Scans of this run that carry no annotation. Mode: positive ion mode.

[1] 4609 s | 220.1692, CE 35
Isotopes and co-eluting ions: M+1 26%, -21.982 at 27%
105.074 252
121.986 999
192.211 14

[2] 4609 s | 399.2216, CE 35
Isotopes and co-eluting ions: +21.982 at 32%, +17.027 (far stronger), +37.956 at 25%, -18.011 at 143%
161.014 88
195.157 90
209.260 71
218.045 71
255.028 213
267.168 110
277.707 127
283.118 68
295.318 124
297.361 76
305.302 96
338.390 106
339.036 80
341.281 88
343.285 124
352.831 103
358.031 99
363.157 147
364.194 131
369.258 92
371.271 497
381.340 999

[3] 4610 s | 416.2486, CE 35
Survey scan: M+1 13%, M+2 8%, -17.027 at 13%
191.224 10
251.071 28
308.935 34
338.695 34
369.787 22
380.392 325
381.053 999
397.360 42
398.440 243
399.116 77

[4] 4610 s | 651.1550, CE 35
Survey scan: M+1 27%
271.045 999
313.240 13
403.262 18
433.097 61
475.176 30
491.201 14
501.137 23
519.155 634
565.161 49
607.196 13
632.363 13
633.124 13

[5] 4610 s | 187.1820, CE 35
71.017 45
74.977 27
88.971 102
99.001 20
117.042 999
145.116 58
159.058 11
169.075 23

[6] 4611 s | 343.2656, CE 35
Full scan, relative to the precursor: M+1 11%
123.017 14
269.290 11
307.266 39
314.357 89
325.193 999

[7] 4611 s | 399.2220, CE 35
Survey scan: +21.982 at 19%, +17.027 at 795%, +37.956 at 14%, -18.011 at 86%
183.122 79
204.815 50
219.085 66
227.027 50
229.160 76
231.215 60
255.204 57
267.131 136
268.797 187
271.193 101
277.329 45
283.068 72
309.254 51
311.216 126
325.078 108
335.245 98
342.751 47
345.213 58
351.417 44
352.410 70
353.142 165
381.268 999

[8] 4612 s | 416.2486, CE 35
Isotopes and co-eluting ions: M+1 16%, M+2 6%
191.098 12
217.130 12
251.052 24
309.017 38
334.201 11
338.884 42
356.962 16
379.407 13
380.859 999
397.312 36
398.465 159
399.223 41

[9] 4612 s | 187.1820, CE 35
71.012 41
74.988 28
89.041 94
98.984 16
116.948 999
145.138 60
168.981 10

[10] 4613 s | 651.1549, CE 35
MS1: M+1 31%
271.129 999
403.148 21
433.169 45
475.034 23
483.103 11
501.140 24
519.140 555
565.118 53
632.640 13
633.427 14

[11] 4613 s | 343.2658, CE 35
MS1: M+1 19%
247.289 16
307.243 39
314.373 92
325.166 999

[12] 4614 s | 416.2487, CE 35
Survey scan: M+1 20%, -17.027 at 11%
190.971 13
245.275 12
251.204 24
282.325 11
308.897 47
325.092 28
326.353 11
338.843 30
352.792 11
370.060 12
379.998 117
381.009 999
398.122 167
399.108 81
402.296 23
407.283 17

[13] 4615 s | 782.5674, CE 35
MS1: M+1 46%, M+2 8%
265.120 294
323.677 237
403.086 206
409.351 206
435.363 253
503.478 335
535.011 220
543.281 204
583.422 265
595.074 163
603.414 180
607.496 180
619.418 196
651.426 425
694.991 225
709.329 233
725.048 211
737.507 182
740.446 179
755.779 364
765.282 999
765.903 330

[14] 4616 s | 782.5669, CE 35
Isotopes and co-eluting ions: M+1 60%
349.323 175
355.330 159
402.282 152
427.391 170
436.785 199
487.258 151
519.510 231
554.040 159
599.357 167
603.374 207
621.737 350
623.465 135
633.334 176
635.410 233
636.920 303
649.321 162
650.988 999
655.121 127
683.924 715
707.161 267
723.494 246
736.566 279

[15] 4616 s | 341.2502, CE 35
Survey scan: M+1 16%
109.002 25
121.048 26
135.058 37
147.057 15
149.029 18
160.996 23
162.964 12
177.076 17
189.081 18
191.112 11
203.131 14
209.091 11
231.171 19
245.212 15
247.190 46
283.180 13
285.290 11
299.176 19
305.250 29
312.982 16
323.196 999

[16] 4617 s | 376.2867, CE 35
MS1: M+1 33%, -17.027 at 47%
121.853 132
123.007 108
165.920 88
169.123 122
172.979 122
184.212 108
188.211 93
224.138 152
271.092 152
287.047 386
287.915 222
294.731 132
297.258 401
303.189 109
313.386 669
323.892 115
331.357 249
341.134 310
348.254 264
349.105 193
358.444 999
359.241 278

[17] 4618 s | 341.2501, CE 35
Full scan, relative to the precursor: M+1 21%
109.045 14
120.988 33
133.102 12
135.043 38
146.965 17
149.167 29
157.092 22
160.998 14
163.132 13
173.142 15
175.090 15
203.108 20
205.091 13
217.158 23
231.047 15
245.208 34
247.286 55
253.046 18
295.295 20
299.356 19
305.278 48
323.209 999

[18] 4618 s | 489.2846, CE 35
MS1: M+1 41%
147.081 260
159.119 33
165.135 29
169.114 19
173.178 24
175.222 13
187.203 19
195.053 16
215.205 208
221.198 207
233.146 202
251.234 240
253.183 19
268.997 33
271.227 33
289.194 227
307.274 142
325.211 999
415.259 16
443.120 21
453.361 41
471.316 683

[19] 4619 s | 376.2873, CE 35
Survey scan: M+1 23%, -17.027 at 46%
145.134 72
150.806 158
164.113 105
169.127 261
210.160 92
214.160 103
227.145 181
229.047 97
235.215 139
245.174 147
255.302 999
278.998 128
284.268 127
287.342 280
309.224 75
313.358 294
317.973 87
320.133 119
340.769 158
349.157 69
358.164 457
359.049 326

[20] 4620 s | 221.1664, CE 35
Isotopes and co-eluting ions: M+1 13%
104.996 255
123.068 999
193.162 20

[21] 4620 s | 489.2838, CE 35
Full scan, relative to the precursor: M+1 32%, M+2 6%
146.951 254
151.094 26
159.132 12
165.042 20
171.073 11
173.080 16
215.112 232
221.006 221
233.206 186
235.215 35
238.991 16
251.253 263
269.169 26
271.175 34
283.255 15
289.266 189
307.207 126
325.226 999
370.301 14
403.246 11
453.259 54
471.270 867

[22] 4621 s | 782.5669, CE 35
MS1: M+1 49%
379.231 307
395.458 220
403.378 273
421.446 404
463.401 239
468.738 248
479.318 204
503.243 389
519.247 222
577.049 210
617.659 451
629.133 210
649.478 411
651.288 232
707.678 220
709.489 281
730.179 273
736.897 369
746.848 318
765.144 999
765.788 243
769.060 272

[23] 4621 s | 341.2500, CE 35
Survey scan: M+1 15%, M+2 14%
109.011 18
121.036 26
123.001 11
135.003 20
147.034 12
149.049 21
157.048 11
161.039 14
162.982 13
175.107 13
203.122 14
217.150 14
231.111 12
245.302 16
247.244 53
283.305 12
295.290 12
297.316 11
299.219 14
305.213 37
313.320 14
323.253 999

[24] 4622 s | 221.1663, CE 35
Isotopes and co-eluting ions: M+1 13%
104.981 244
122.933 999
193.099 24
203.144 13

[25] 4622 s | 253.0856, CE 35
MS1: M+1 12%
103.081 22
104.924 23
128.937 88
133.079 17
147.043 30
151.028 999
152.003 20
152.869 17
155.079 21
167.025 28
176.958 32
185.171 23
189.012 17
193.116 20
195.180 49
197.026 51
207.001 26
211.104 21
217.154 50
225.159 107
234.948 163
237.968 136

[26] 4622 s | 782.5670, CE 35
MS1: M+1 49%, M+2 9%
289.242 443
363.714 332
429.252 570
456.321 270
491.539 317
502.401 709
515.346 238
520.390 427
540.154 522
581.734 211
599.079 195
599.798 522
620.046 964
634.557 933
670.741 428
684.482 285
711.020 222
736.022 301
745.606 286
755.734 431
762.932 240
764.073 999

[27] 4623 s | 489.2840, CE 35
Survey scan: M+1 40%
147.039 299
149.047 13
159.139 18
170.973 13
173.190 12
186.999 18
195.239 12
215.179 225
221.140 205
233.131 158
235.278 49
251.142 230
269.135 65
271.234 19
289.286 190
307.293 92
325.309 999
443.260 26
453.397 25
471.384 815

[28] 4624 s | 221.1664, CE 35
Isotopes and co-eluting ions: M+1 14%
104.965 233
122.993 999
193.118 34
203.159 17

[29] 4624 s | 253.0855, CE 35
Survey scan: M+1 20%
103.006 25
119.060 22
123.076 27
128.936 97
150.954 999
151.884 39
157.160 19
164.916 16
169.036 47
170.158 15
175.103 21
177.009 33
179.064 57
182.027 15
194.925 50
197.143 55
207.072 46
210.123 16
217.157 30
225.017 140
235.044 185
238.068 172

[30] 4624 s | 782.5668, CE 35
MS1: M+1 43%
389.237 387
453.951 470
485.281 334
502.474 799
520.623 293
525.164 267
550.367 280
566.013 481
574.386 270
576.058 560
580.539 320
618.467 307
620.100 629
620.736 342
640.393 322
666.188 798
667.497 584
680.375 573
722.142 414
754.487 507
764.146 519
764.856 999

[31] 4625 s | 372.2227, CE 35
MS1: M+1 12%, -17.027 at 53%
129.978 49
139.059 24
174.186 40
180.096 19
192.194 20
230.193 36
243.065 102
253.241 20
268.138 19
281.339 17
290.265 72
296.361 61
301.980 19
309.125 58
310.387 158
312.336 273
326.345 74
327.304 127
341.071 30
343.345 17
354.354 999
355.189 220

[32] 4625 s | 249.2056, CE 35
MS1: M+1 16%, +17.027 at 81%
100.959 63
114.868 347
116.918 117
121.087 11
133.040 30
151.055 11
152.963 11
172.950 999
175.105 29
177.145 15
179.160 15
189.102 43
192.996 10
203.165 21
205.022 28
207.089 37
213.042 22
221.213 21
231.052 200
234.215 17

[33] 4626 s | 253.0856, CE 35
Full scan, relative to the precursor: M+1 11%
95.008 21
103.007 31
129.039 93
150.995 999
152.000 34
153.075 22
165.052 25
167.185 51
168.935 32
177.061 23
179.157 35
183.076 18
185.069 22
189.061 22
193.033 30
197.116 56
207.094 30
211.109 33
217.201 39
225.089 124
235.042 162
238.078 132

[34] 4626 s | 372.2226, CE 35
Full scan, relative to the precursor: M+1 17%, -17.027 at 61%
132.982 33
134.062 26
255.094 26
267.152 76
270.255 26
283.187 999
284.329 27
285.703 39
287.874 24
296.034 22
297.218 34
308.918 51
311.341 39
312.240 143
326.326 168
327.185 59
336.250 54
343.234 68
354.333 585
355.089 173
356.300 107
362.781 42

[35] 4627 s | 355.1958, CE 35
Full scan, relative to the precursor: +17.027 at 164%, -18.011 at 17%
136.968 42
168.981 24
174.929 23
196.986 33
225.213 20
255.269 22
262.205 22
267.153 52
268.981 21
278.940 45
295.148 49
297.061 29
309.177 85
313.146 211
314.175 229
319.326 22
326.394 764
330.959 139
332.049 42
336.281 125
337.314 999
338.395 20

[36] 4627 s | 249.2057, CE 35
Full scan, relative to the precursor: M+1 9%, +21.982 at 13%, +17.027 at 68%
100.900 71
115.043 290
116.997 126
123.131 11
151.166 10
173.021 999
175.012 82
187.224 14
189.234 22
191.107 34
193.074 10
203.099 40
205.182 12
207.168 16
221.160 42
231.043 190
234.053 15

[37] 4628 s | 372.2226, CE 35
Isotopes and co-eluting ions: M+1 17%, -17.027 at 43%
132.960 48
144.031 34
161.123 29
216.070 32
224.160 21
243.043 21
255.011 21
282.002 26
284.337 28
287.186 26
291.094 26
296.187 62
300.297 97
307.229 26
308.900 80
322.879 34
324.153 42
326.306 156
336.743 48
354.281 999
355.298 339
356.127 88

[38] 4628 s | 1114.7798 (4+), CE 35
877.559 103
1036.974 89
1039.035 298
1068.923 106
1073.582 107
1076.000 248
1077.591 77
1080.419 999
1171.013 122
1191.189 156
1213.260 138
1274.884 116
1281.057 357
1320.253 81
1335.649 112
1380.940 77
1391.224 430
1392.019 82
1441.678 91
1610.402 131
1647.194 170
1754.016 100

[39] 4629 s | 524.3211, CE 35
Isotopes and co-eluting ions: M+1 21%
315.057 217
325.395 169
340.946 224
379.301 249
385.222 241
390.379 166
420.483 266
435.276 150
436.471 348
437.241 258
461.879 221
465.483 439
468.004 174
489.355 735
495.019 299
502.777 151
505.393 274
506.361 999
506.964 670
507.603 701
514.863 490
515.728 158

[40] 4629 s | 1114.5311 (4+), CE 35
675.413 229
997.231 450
1075.755 442
1080.179 458
1082.103 282
1131.600 313
1164.169 441
1191.162 226
1242.480 335
1256.658 230
1280.511 583
1286.624 344
1313.736 286
1349.060 413
1385.054 294
1390.688 999
1422.026 227
1439.518 968
1610.639 797
1646.363 344
1696.588 499
1753.594 713

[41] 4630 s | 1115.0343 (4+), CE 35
711.276 203
1039.125 485
1076.417 864
1077.234 530
1080.821 385
1133.866 204
1163.814 832
1191.393 495
1219.972 204
1231.701 210
1242.559 204
1281.440 999
1385.390 303
1391.404 797
1430.693 493
1440.796 688
1611.743 285
1648.216 208
1753.986 317
1755.033 252
1828.235 467
1872.390 265

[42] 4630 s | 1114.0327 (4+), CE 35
1038.935 651
1043.432 266
1073.872 226
1076.144 529
1078.414 349
1080.137 999
1080.780 445
1091.677 391
1099.574 211
1169.994 234
1191.165 358
1192.058 249
1280.790 254
1341.533 573
1385.146 578
1390.888 931
1420.977 235
1429.689 229
1439.835 620
1611.000 309
1646.957 217
1753.811 263

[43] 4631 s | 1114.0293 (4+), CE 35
1035.968 112
1039.203 219
1043.349 150
1076.262 616
1080.476 788
1134.182 137
1163.407 165
1191.380 194
1280.870 551
1372.728 115
1385.166 380
1390.987 999
1430.254 145
1440.289 139
1441.334 125
1494.490 146
1589.390 131
1610.687 283
1646.901 121
1753.891 261
1819.257 125
1828.179 135

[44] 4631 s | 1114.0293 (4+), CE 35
1044.824 289
1052.286 228
1075.947 999
1079.978 954
1080.634 576
1163.618 549
1167.240 313
1172.635 268
1280.471 401
1293.816 279
1335.689 234
1347.997 350
1370.775 273
1390.420 456
1391.203 276
1439.572 254
1520.527 237
1610.280 241
1646.019 256
1647.495 356
1828.018 282
1916.386 268

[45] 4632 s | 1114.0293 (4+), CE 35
1043.983 402
1072.020 229
1076.243 570
1080.834 999
1170.131 224
1191.522 140
1231.917 170
1248.504 386
1307.564 173
1336.242 285
1342.170 290
1385.150 177
1390.775 238
1391.566 545
1429.706 143
1440.909 272
1503.784 154
1646.815 174
1753.809 256
1754.701 140
1828.314 221
1872.275 159

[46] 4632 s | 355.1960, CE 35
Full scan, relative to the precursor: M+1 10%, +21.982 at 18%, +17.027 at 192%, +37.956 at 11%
137.045 65
171.063 37
177.099 19
183.041 20
188.978 21
223.272 25
231.049 26
267.103 35
279.220 22
281.091 20
285.120 19
291.301 19
308.769 58
311.279 24
313.183 157
314.130 108
319.317 41
326.307 517
327.279 246
331.012 118
332.000 28
337.295 999

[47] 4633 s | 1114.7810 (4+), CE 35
1039.048 310
1043.491 502
1076.072 999
1080.511 898
1125.549 229
1134.402 211
1163.791 230
1169.550 449
1248.373 176
1320.045 173
1381.395 311
1384.990 759
1390.967 931
1429.766 368
1440.380 609
1504.288 290
1545.719 173
1646.484 266
1647.307 443
1688.455 203
1745.104 243
1754.206 625

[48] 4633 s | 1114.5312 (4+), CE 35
925.174 144
986.911 148
1007.576 269
1075.849 501
1076.738 152
1080.329 999
1163.839 185
1190.697 214
1219.223 136
1242.238 271
1315.222 207
1319.324 209
1341.721 152
1384.825 655
1391.233 401
1392.305 162
1429.364 170
1553.703 236
1554.897 156
1679.717 156
1697.037 158
1753.813 236

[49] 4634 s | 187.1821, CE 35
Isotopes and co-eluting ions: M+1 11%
71.018 40
74.975 27
89.076 114
99.032 19
116.986 999
145.110 50

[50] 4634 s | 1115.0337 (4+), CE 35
1039.421 188
1076.297 782
1080.587 999
1081.241 601
1082.570 165
1163.784 162
1190.657 347
1191.639 221
1280.734 166
1281.550 215
1385.108 377
1390.952 821
1391.687 280
1392.583 149
1394.023 142
1430.519 160
1440.474 611
1610.818 141
1647.097 178
1753.491 140
1754.587 203
1828.802 260

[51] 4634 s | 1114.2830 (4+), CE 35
393.485 652
978.573 484
981.772 698
1039.019 509
1043.230 999
1075.559 481
1097.673 717
1190.025 618
1190.900 818
1219.101 885
1249.040 681
1281.393 605
1299.499 439
1331.482 379
1385.026 571
1390.778 769
1391.501 750
1428.737 475
1494.212 971
1645.790 420
1646.574 631
1687.496 598

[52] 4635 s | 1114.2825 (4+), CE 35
648.557 228
892.484 379
1039.016 335
1069.306 218
1071.002 408
1080.238 999
1091.070 199
1169.158 204
1189.310 223
1190.763 228
1266.524 269
1325.268 368
1376.226 340
1384.867 273
1387.509 175
1421.425 204
1480.770 185
1610.818 330
1647.439 209
1744.483 339
1753.845 182
1993.194 229

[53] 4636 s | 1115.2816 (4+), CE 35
1039.610 241
1043.775 148
1076.617 758
1077.751 144
1080.880 807
1164.157 247
1191.703 289
1242.901 190
1281.674 358
1336.632 248
1341.853 145
1373.598 292
1385.567 297
1391.549 999
1393.566 143
1421.492 181
1431.068 163
1440.815 494
1611.608 199
1647.759 282
1698.280 137
1755.363 137

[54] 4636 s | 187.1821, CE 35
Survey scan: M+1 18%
70.921 51
74.902 22
89.002 114
98.970 21
116.965 999
145.129 65
169.070 14

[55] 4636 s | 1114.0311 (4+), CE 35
661.430 173
668.402 192
802.838 259
815.891 666
835.219 234
850.165 188
857.357 669
1075.042 840
1095.836 296
1098.594 198
1169.610 458
1231.104 370
1340.736 308
1348.613 999
1373.677 148
1383.999 541
1390.581 924
1440.002 512
1503.665 484
1610.501 939
1695.769 776
1993.579 261

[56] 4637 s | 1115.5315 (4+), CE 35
665.986 101
948.316 102
1033.046 175
1039.526 385
1044.393 230
1076.927 268
1077.887 95
1081.171 999
1164.612 196
1172.593 96
1191.354 156
1192.444 174
1262.372 95
1281.687 259
1327.004 102
1373.334 98
1392.038 549
1394.072 133
1430.761 86
1441.278 224
1689.509 110
1698.245 238

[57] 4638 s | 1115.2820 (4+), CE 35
947.419 119
1039.458 335
1043.695 155
1076.281 606
1077.333 108
1080.867 999
1170.146 151
1191.385 120
1219.807 105
1281.518 112
1326.168 203
1342.531 125
1382.533 104
1385.364 130
1391.831 605
1430.920 134
1440.965 351
1504.646 109
1611.172 136
1697.229 122
1754.806 289
1828.810 111

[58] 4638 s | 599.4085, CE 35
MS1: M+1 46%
181.054 61
203.201 129
207.135 47
208.882 66
211.110 56
221.022 999
237.205 46
247.226 115
299.272 104
365.326 60
373.279 77
391.341 354
401.084 64
419.364 132
427.383 211
441.339 65
453.427 69
507.322 420
525.436 74
543.505 47
563.519 100
581.365 465

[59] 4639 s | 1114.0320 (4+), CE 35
487.022 212
842.112 187
886.661 455
917.112 186
981.351 134
999.681 613
1001.069 120
1019.533 575
1043.154 828
1076.933 174
1078.269 428
1095.682 214
1201.174 380
1412.779 386
1439.645 999
1753.136 586
1935.930 231

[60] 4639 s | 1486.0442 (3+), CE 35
665.440 102
1372.820 218
1384.854 93
1385.467 101
1391.019 999
1392.250 109
1428.801 100
1429.948 483
1430.878 265
1439.659 241
1440.368 968
1441.250 405
1595.355 107
1610.543 240
1646.659 130
1696.586 266
1697.261 260
1753.651 250
1827.104 95
1828.004 308
1828.946 116
1871.769 434

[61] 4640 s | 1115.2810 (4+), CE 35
1039.368 335
1043.785 388
1076.560 752
1077.546 144
1080.970 999
1082.257 165
1191.536 587
1213.623 254
1281.670 269
1316.592 246
1317.270 153
1325.823 266
1341.988 193
1342.609 187
1385.476 338
1391.274 665
1391.877 436
1430.957 192
1441.063 622
1504.172 243
1697.621 202
1828.111 285

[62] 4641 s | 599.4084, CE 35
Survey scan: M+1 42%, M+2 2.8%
181.155 46
203.093 95
207.135 80
209.145 62
211.203 40
221.175 999
247.257 76
287.274 53
299.191 112
301.335 54
327.311 39
365.153 81
373.312 72
391.374 368
419.412 140
427.302 184
441.354 48
507.399 406
525.281 81
543.317 44
563.501 83
581.446 405

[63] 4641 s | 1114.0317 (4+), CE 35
419.469 117
461.179 125
665.397 155
734.467 413
747.716 167
823.246 290
853.537 155
858.886 199
937.849 125
965.430 83
980.124 196
986.270 114
1051.695 115
1071.125 330
1242.367 999

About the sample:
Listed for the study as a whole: Petroselinum crispum, blank sample
Acquired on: LTQ-FT (Thermo Fisher Scientific)
Sample: treatment: greenhouse grown, 15N labeled; organism: Petroselinum crispum; cultivar: Paramount; tissue: shoot
Title: LC-MS analysis of parsley
